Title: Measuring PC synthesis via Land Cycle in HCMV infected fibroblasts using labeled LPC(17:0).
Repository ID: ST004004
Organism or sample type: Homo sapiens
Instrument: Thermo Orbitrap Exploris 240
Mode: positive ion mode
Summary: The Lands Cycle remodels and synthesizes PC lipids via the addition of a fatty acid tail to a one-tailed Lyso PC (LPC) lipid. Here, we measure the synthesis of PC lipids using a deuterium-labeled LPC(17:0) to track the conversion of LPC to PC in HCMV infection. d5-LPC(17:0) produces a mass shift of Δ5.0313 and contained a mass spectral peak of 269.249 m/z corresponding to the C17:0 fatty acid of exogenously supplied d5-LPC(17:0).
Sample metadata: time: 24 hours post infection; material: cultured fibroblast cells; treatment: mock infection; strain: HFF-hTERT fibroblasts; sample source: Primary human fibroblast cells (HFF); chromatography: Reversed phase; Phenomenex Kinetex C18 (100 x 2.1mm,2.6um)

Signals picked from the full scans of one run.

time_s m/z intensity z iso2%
705 531.461 8.6e4 - -
705 937.688 8.2e4 - -
705 442.295 1.1e5 - -
705 440.358 8.9e4 - -
705 908.770 8.7e4 - -
705 371.101 8.6e4 - -
705 558.421 8.3e4 - -
705 852.802 7.8e4 - -
706 441.225 5.7e5 - -
707 619.542 9.9e5 1 10
707 1217.100 1.0e5 - -
707 698.681 2.3e5 1 -
707 770.681 2.1e5 1 -
707 1316.126 1.7e5 1 -
707 614.587 1.2e5 - -
708 784.697 1.0e6 1 19
708 945.867 7.1e5 - -
708 756.665 6.8e5 1 15
708 741.629 3.9e5 1 -
708 735.548 3.6e5 1 17
708 697.591 1.4e5 - -
708 1417.163 1.2e5 - -
708 728.634 9.2e4 - -
708 358.368 9.2e4 - -
708 992.864 8.8e4 - -
708 908.259 7.9e4 - -
710 971.728 1.5e5 1 -
710 469.220 1.1e5 - -
710 865.726 3.2e5 1 21
710 878.816 3.1e5 1 -
710 843.683 2.9e5 1 23
711 919.715 3.4e5 1 -
711 927.804 1.1e5 - -
711 896.705 8.8e4 - -
712 864.802 8.2e5 1 -
712 940.832 7.5e5 1 -
712 1450.279 1.7e5 1 -
712 613.183 1.1e5 - -
712 429.145 7.5e4 - -
712 1268.128 5.1e5 1 49
